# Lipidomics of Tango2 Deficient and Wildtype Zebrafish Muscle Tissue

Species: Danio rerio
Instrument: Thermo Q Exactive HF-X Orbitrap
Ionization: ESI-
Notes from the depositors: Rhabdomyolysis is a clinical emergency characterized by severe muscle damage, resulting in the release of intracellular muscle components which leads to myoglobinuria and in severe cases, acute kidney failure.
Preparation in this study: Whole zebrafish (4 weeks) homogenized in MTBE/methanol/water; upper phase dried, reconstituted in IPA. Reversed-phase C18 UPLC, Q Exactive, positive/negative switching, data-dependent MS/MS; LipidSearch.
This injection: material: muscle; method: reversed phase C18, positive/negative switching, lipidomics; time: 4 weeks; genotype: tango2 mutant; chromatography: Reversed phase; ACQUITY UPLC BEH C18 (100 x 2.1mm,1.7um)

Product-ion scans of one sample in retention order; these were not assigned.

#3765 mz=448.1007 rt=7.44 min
strong (>30%): 164.8358 448.1017
medium (5-30%): 162.8388

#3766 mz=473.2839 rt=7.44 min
strong (>30%): 473.2837
medium (5-30%): 162.8388 218.2026
weak (<5%): 160.8407 164.8356 190.2132 205.1608 218.1772 405.9940

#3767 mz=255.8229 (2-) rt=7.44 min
strong (>30%): 219.8455

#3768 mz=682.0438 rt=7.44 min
strong (>30%): 213.0139 453.0343 682.0442
medium (5-30%): 60.9208 92.9948 143.0107 160.8416 229.0096 239.0117 650.0556
weak (<5%): 60.9237 261.7900

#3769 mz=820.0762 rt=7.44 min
strong (>30%): 275.2024 277.2178 820.0741
medium (5-30%): 60.9189 78.9582 91.9400 168.0432 274.9207 277.1867 353.2653 702.4128 760.4995
weak (<5%): 99.0155

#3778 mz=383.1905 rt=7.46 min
strong (>30%): 99.9249 116.9277 383.1893
medium (5-30%): 83.0493 84.9377 100.9324 115.9200 218.1501 302.9861 314.9878 337.3473 342.9830 362.9966 371.1903
weak (<5%): 96.8972 128.8772 322.9928 353.1829

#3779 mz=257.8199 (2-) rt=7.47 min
strong (>30%): 219.8456 221.8426

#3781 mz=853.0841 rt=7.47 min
strong (>30%): 60.9182 701.8713 853.0831
medium (5-30%): 61.8876 95.0791 151.9926 245.2145 279.2391 374.2982 439.8408 548.2018 600.1611

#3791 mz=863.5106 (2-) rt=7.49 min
strong (>30%): 60.9285 68.6324 116.5915 213.0151 367.0169 435.0214 710.9332 711.0779 888.9330
medium (5-30%): 60.2928 77.4168 82.4739 350.9304 588.3920 676.2004 771.7136 808.8948

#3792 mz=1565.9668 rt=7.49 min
strong (>30%): 108.2429 301.6545 604.8479 638.7800 702.4806

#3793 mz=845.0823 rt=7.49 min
strong (>30%): 60.9173 60.9207 69.9158 97.9634 242.8604 272.1670 302.2051 347.2601 351.3687 702.3399 845.0765
medium (5-30%): 92.0584 154.1382 220.8267

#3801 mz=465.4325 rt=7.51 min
strong (>30%): 465.4323
weak (<5%): 96.9592 96.9895 102.9478 128.8781 131.0563 135.9276 139.0563 146.9375 155.8202 211.1127 337.8856 424.9817 444.9956

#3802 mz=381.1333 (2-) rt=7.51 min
strong (>30%): 381.1350
medium (5-30%): 96.9594 154.0530 208.0763 219.5140 240.0663 340.9804 360.9943
weak (<5%): 53.2134 60.5582 82.8828 126.0914 204.0175 314.9875 320.9963

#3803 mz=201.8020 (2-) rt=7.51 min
strong (>30%): 164.8357 201.8020
medium (5-30%): 159.8932 166.8328
weak (<5%): 141.8676 219.8455

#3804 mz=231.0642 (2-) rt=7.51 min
strong (>30%): 159.0423 231.0639
medium (5-30%): 99.9247 115.9198 116.9278 127.8696 143.9511 147.0605 167.0674 175.9418 182.9869 184.9498 186.9331 187.0746 187.9415 190.9928 210.9813 211.0005

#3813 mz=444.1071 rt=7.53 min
strong (>30%): 160.8417 444.1068
weak (<5%): 409.1373

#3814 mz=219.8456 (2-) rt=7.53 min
strong (>30%): 219.8456
medium (5-30%): 160.8417
weak (<5%): 129.8666 159.8934 184.8760 201.8349 201.8790 202.8872

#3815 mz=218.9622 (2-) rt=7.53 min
strong (>30%): 160.8417 174.9895
medium (5-30%): 129.8665 132.9900 154.9916 158.8925 159.8934 170.9872 175.0370 178.9928 184.8761 190.9920 198.9814 199.0004 201.8348 201.8799 202.8871
weak (<5%): 157.8850

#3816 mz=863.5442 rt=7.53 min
strong (>30%): 65.9604 193.0098 213.0143 435.0191 584.9096
medium (5-30%): 74.8785 75.0954 88.8870

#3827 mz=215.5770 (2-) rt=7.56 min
strong (>30%): 125.8725
medium (5-30%): 126.8803 157.8626 166.9923 194.9877
weak (<5%): 170.8699 182.8585

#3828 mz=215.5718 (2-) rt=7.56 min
strong (>30%): 125.8725
medium (5-30%): 126.8802 157.8626 170.8708 194.9875
weak (<5%): 166.9923 182.8596 219.1330

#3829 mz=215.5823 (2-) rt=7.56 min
strong (>30%): 125.8725
medium (5-30%): 126.8802 157.8626 194.9876
weak (<5%): 166.9921 170.8702 182.8594 219.1116

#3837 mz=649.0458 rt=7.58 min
strong (>30%): 649.0466
medium (5-30%): 215.2047 435.0230
weak (<5%): 57.0686 86.9702 122.8483 213.0137 215.2303 301.7031 347.0134 367.0228 387.0214 501.0096 580.0568 629.0399

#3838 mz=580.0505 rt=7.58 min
strong (>30%): 580.0503
medium (5-30%): 367.0360
weak (<5%): 59.0583 73.9124 77.0218 99.1215 141.8787 218.9449 218.9702 347.0323 491.0485 559.0349 560.0428

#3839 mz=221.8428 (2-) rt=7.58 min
strong (>30%): 221.8426
medium (5-30%): 162.8387
weak (<5%): 154.9913 176.8368 186.8735 201.8788 202.8873 203.8319 204.8838

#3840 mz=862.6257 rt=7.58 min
strong (>30%): 60.9208 60.9240 213.0144 702.0722
medium (5-30%): 107.9184 149.0291

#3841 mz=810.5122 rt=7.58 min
strong (>30%): 60.9187 275.2024 301.2180 327.2323
medium (5-30%): 212.9469 579.2084 605.6324

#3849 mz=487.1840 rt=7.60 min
strong (>30%): 73.0397 259.1068 487.1836
medium (5-30%): 85.0402 160.8429 173.0594 215.7915 215.8188
weak (<5%): 301.1183 305.8637 426.9986

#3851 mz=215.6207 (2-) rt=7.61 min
strong (>30%): 125.8725 157.8627
medium (5-30%): 126.8805 166.9928 194.9880
weak (<5%): 122.8938 170.8712 219.1307

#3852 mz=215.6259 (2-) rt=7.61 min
strong (>30%): 125.8725
medium (5-30%): 126.8803 157.8626 166.9924 194.9877
weak (<5%): 122.8936 170.8705 182.8589 218.7157
